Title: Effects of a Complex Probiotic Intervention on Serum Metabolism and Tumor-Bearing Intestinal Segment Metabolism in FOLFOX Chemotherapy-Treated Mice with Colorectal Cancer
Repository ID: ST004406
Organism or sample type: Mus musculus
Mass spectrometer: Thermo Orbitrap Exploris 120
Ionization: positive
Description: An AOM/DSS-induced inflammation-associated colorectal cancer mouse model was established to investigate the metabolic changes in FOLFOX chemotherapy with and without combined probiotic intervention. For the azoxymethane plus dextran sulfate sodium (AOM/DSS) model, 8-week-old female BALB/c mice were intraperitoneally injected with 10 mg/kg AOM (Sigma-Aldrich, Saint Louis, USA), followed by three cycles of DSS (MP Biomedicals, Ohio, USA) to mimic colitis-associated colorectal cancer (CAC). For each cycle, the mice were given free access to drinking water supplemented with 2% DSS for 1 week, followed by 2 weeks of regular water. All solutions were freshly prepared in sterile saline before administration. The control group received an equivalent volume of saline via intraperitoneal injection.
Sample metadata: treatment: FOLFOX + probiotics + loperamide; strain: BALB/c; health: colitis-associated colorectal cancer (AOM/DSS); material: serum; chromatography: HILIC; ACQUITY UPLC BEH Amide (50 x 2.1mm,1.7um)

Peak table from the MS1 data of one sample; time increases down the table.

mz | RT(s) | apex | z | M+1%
116.107 | 164 | 1.1e5 | - | -
116.986 | 164 | 1.1e5 | - | -
236.074 | 164 | 9.7e4 | - | -
87.093 | 164 | 8.6e4 | - | -
337.142 | 164 | 8.6e4 | - | -
80.049 | 164 | 8.1e4 | - | -
130.086 | 164 | 1.9e6 | 1 | 6
98.975 | 164 | 4.3e5 | - | -
394.114 | 164 | 3.9e5 | - | -
152.071 | 164 | 3.5e5 | - | -
199.001 | 164 | 3.1e5 | - | -
260.053 | 164 | 2.1e5 | - | -
199.999 | 164 | 1.8e5 | - | -
182.075 | 164 | 1.4e5 | - | -
287.092 | 164 | 1.3e5 | - | -
172.097 | 164 | 9.8e4 | - | -
353.087 | 164 | 9.8e4 | - | -
238.101 | 164 | 9.1e4 | - | -
193.097 | 164 | 9.0e4 | - | -
169.076 | 164 | 7.7e4 | - | -
228.196 | 164 | 7.2e4 | - | -
140.002 | 165 | 2.4e6 | - | -
181.028 | 165 | 1.2e6 | 1 | 6
165.051 | 165 | 8.5e5 | 1 | 10
108.056 | 165 | 7.1e5 | - | -
176.139 | 165 | 5.8e5 | 1 | 9
117.048 | 165 | 5.6e5 | - | -
411.049 | 165 | 3.8e5 | - | -
84.081 | 165 | 3.6e5 | - | -
427.023 | 165 | 2.9e5 | - | -
124.024 | 165 | 2.2e5 | - | -
150.112 | 165 | 2.1e5 | - | -
186.112 | 165 | 2.1e5 | - | -
274.165 | 165 | 1.4e5 | - | -
243.984 | 165 | 1.3e5 | - | -
200.997 | 165 | 1.2e5 | - | -
158.972 | 165 | 1.2e5 | - | -
323.000 | 165 | 1.1e5 | - | -
184.046 | 165 | 1.0e5 | - | -
122.071 | 165 | 8.4e4 | - | -
